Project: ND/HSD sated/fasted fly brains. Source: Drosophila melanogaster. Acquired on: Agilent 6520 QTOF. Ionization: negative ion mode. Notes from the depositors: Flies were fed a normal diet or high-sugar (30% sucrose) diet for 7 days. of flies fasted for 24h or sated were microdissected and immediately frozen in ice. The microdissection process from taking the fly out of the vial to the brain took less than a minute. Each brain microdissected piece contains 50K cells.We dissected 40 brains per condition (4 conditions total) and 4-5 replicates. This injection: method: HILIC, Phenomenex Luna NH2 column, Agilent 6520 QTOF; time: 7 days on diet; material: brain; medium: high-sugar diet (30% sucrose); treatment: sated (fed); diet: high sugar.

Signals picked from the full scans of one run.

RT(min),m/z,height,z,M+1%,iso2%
32.36,194.936,1.3e3,-,-,-
32.38,356.848,6.4e2,-,-,-
32.40,176.928,6.8e2,-,-,-
32.41,356.994,1.2e3,-,-,-
32.41,455.839,7.1e2,-,-,-
32.43,435.083,1.1e3,1,41,-
32.45,434.971,8.7e2,-,-,-
32.46,233.048,8.9e2,-,-,-
32.48,354.855,7.6e2,-,-,-
32.48,261.058,6.8e2,-,-,-
32.50,517.851,9.2e2,-,-,-
32.50,358.881,8.8e2,-,-,-
32.50,455.833,8.3e2,-,-,-
32.50,710.969,6.9e2,-,-,-
32.50,199.169,6.6e2,-,-,-
32.51,259.923,8.2e2,-,-,-
32.53,415.870,7.9e2,-,-,-
32.55,579.815,8.3e2,-,-,-
32.55,293.893,8.2e2,-,-,-
32.55,413.823,7.3e2,-,-,-
32.55,399.864,7.0e2,-,-,-
32.55,138.939,7.0e2,-,-,-
32.55,580.814,6.5e2,-,-,-
32.58,233.044,1.1e3,-,-,-
32.60,134.975,6.6e2,-,-,-
32.60,358.875,6.6e2,-,-,-
32.61,247.050,1.1e3,-,-,-
32.63,1031.981,1.9e3,-,-,-
32.63,1015.982,1.8e3,1,22,-
32.63,794.003,1.3e3,-,-,-
32.63,958.972,1.1e3,-,-,-
32.63,235.180,1.0e3,-,-,-
32.63,536.807,9.7e2,-,-,-
32.63,706.991,7.0e2,-,-,-
32.65,997.006,9.1e2,-,-,-
32.65,691.982,7.5e2,-,-,-
32.65,209.067,7.3e2,-,-,-
32.66,415.875,9.6e2,-,-,-
32.68,413.872,9.1e2,-,-,-
32.70,199.169,7.6e2,-,-,-
32.70,198.952,6.4e2,-,-,-
32.71,209.934,6.6e2,-,-,-
32.75,294.886,8.0e2,-,-,-
32.75,364.890,7.6e2,-,-,-
32.76,270.881,1.8e3,-,-,-
32.76,285.099,1.5e3,-,-,-
32.76,233.042,9.0e2,-,-,-
32.76,638.786,8.4e2,-,-,-
32.78,193.055,1.2e3,-,-,-
32.78,533.814,7.7e2,-,-,-
32.78,311.905,7.1e2,-,-,-
32.78,710.973,6.3e2,-,-,-
32.80,138.939,8.8e2,-,-,-
32.80,212.075,6.5e2,-,-,-
32.81,247.050,9.4e2,-,-,-
32.81,330.913,8.2e2,-,-,-
32.83,374.850,8.1e2,-,-,-
32.83,152.933,7.5e2,-,-,-
32.86,234.924,1.4e3,-,-,-
32.86,196.905,7.7e2,-,-,-
32.86,710.466,7.4e2,-,-,-
32.86,415.873,7.4e2,-,-,-
32.86,330.920,7.2e2,-,-,-
32.88,214.913,9.9e2,-,-,-
32.88,358.879,9.3e2,-,-,-
32.88,98.952,8.2e2,-,-,-
32.88,417.074,6.7e2,-,-,-
32.90,186.974,1.2e3,-,-,-
32.90,434.967,8.3e2,-,-,-
32.90,196.907,7.2e2,-,-,-
32.90,265.148,6.3e2,-,-,-
32.91,310.901,2.0e3,-,-,-
32.91,120.039,7.0e2,-,-,-
32.91,174.060,6.3e2,-,-,-
32.93,577.818,8.5e2,-,-,-
32.93,294.888,7.7e2,-,-,-
32.95,150.936,1.0e3,-,-,-
32.95,177.041,9.5e2,-,-,-
32.96,254.906,7.7e2,-,-,-
32.96,253.019,7.4e2,-,-,-
32.98,209.068,7.8e2,-,-,-
33.00,259.920,1.0e3,-,-,-
33.00,212.914,7.9e2,-,-,-
33.01,311.907,1.1e3,-,-,-
33.01,120.035,7.0e2,-,-,-
33.01,275.106,6.8e2,-,-,-
33.03,152.931,7.9e2,-,-,-
33.03,137.936,7.7e2,-,-,-
33.03,413.871,7.1e2,-,-,-
33.05,435.085,1.3e3,-,-,-
33.05,416.876,6.6e2,-,-,-
33.06,199.171,8.2e2,-,-,-
33.06,436.089,8.2e2,-,-,-
33.08,270.883,1.7e3,-,-,-
33.08,656.788,8.6e2,-,-,-
33.08,265.151,8.0e2,-,-,-
33.08,235.183,7.4e2,-,-,-
33.08,413.823,6.3e2,-,-,-
33.10,247.048,1.1e3,-,-,-
33.10,150.938,9.4e2,-,-,-
33.10,710.979,7.8e2,2,50,-
33.10,374.854,6.4e2,-,-,-
33.11,143.108,1.5e3,-,-,-
33.11,314.898,6.8e2,-,-,-
33.15,194.940,1.4e3,-,-,-
33.15,330.914,6.7e2,-,-,-
33.20,417.072,6.9e2,-,-,-
33.20,364.886,6.6e2,-,-,-
33.21,455.837,7.7e2,-,-,-
33.21,314.903,7.5e2,-,-,-
33.23,274.881,1.3e3,-,-,-
33.23,293.888,8.7e2,-,-,-
33.25,209.934,6.8e2,-,-,-
33.26,380.908,7.8e2,-,-,-
33.30,287.912,7.4e2,-,-,-
33.30,311.905,6.7e2,-,-,-
33.31,294.889,8.4e2,-,-,-
33.33,283.264,1.6e3,-,-,-
33.33,293.892,1.2e3,-,-,-
33.33,415.872,8.3e2,-,-,-
33.33,114.926,8.2e2,-,-,-
33.33,235.179,8.0e2,-,-,-
33.35,247.050,1.1e3,-,-,-
33.36,270.881,1.9e3,-,-,-
33.36,150.936,1.2e3,-,-,-
33.36,233.045,1.1e3,-,-,-
33.36,227.201,8.5e2,-,-,-
33.36,199.169,6.5e2,-,-,-
33.38,247.047,9.3e2,-,-,-
33.38,439.879,8.2e2,-,-,-
33.38,430.829,6.5e2,-,-,-
33.40,257.924,1.2e3,-,-,-
33.40,594.769,7.6e2,-,-,-
33.40,706.997,6.6e2,-,-,-
33.41,356.995,1.1e3,-,-,-
33.41,430.835,6.6e2,-,-,-
33.43,380.903,8.3e2,-,-,-
33.43,458.831,7.1e2,-,-,-
33.43,354.854,6.3e2,-,-,-
33.45,177.038,9.8e2,-,-,-
33.45,214.912,9.2e2,-,-,-
33.45,253.020,8.4e2,-,-,-
33.45,150.939,7.5e2,-,-,-
33.46,519.849,8.5e2,-,-,-
33.48,233.926,1.5e3,-,-,-
33.48,129.092,6.7e2,-,-,-
33.50,199.170,7.4e2,-,-,-
33.58,177.039,8.2e2,-,-,-
33.58,176.930,6.4e2,-,-,-
33.60,194.939,1.4e3,-,-,-
33.61,293.893,9.5e2,-,-,-
33.63,265.146,6.9e2,-,-,-
33.66,533.810,6.8e2,-,-,-
33.73,138.937,6.7e2,-,-,-
33.75,311.908,6.9e2,-,-,-
33.76,247.055,7.4e2,-,-,-
33.80,227.202,6.5e2,-,-,-
33.81,412.824,1.7e3,-,-,-
33.83,177.041,9.0e2,-,-,-
33.85,1015.987,1.9e3,-,-,-
33.85,997.015,1.5e3,-,-,-
33.85,1031.977,1.5e3,-,-,-
33.85,958.971,1.0e3,-,-,-
33.85,261.061,9.6e2,-,-,-
33.85,807.987,9.0e2,-,-,-
33.86,247.047,8.7e2,-,-,-
33.88,129.091,7.3e2,-,-,-
33.90,212.075,7.3e2,-,-,-
33.90,552.815,6.5e2,-,-,-
33.93,270.881,1.5e3,-,-,-
33.93,458.834,6.6e2,-,-,-
33.96,364.890,8.3e2,-,-,-
33.96,294.888,8.0e2,-,-,-
33.98,199.170,7.7e2,-,-,-
33.98,380.907,6.7e2,-,-,-
33.98,235.184,6.7e2,-,-,-
34.00,517.848,6.4e2,-,-,-
34.01,214.910,7.2e2,-,-,-
34.03,435.087,6.7e2,-,-,-
34.06,234.920,1.3e3,-,-,-
34.06,434.971,7.4e2,-,-,-
34.08,293.890,7.8e2,-,-,-
34.08,439.878,6.7e2,-,-,-
34.10,265.149,7.5e2,-,-,-
34.10,287.910,6.3e2,-,-,-
34.13,247.050,1.1e3,-,-,-
34.16,318.887,9.2e2,-,-,-
34.18,212.912,6.5e2,-,-,-
34.20,414.870,1.4e3,-,-,-
34.20,114.926,8.4e2,-,-,-
34.21,312.903,1.1e3,-,-,-
34.21,434.968,6.4e2,-,-,-
34.23,235.181,9.1e2,-,-,-
34.23,314.902,7.7e2,-,-,-
34.23,364.886,6.5e2,-,-,-
34.25,120.039,1.1e3,-,-,-
34.25,500.837,7.7e2,-,-,-
34.26,310.902,1.7e3,-,-,-
34.26,233.045,1.2e3,-,-,-
34.26,257.925,1.0e3,-,-,-
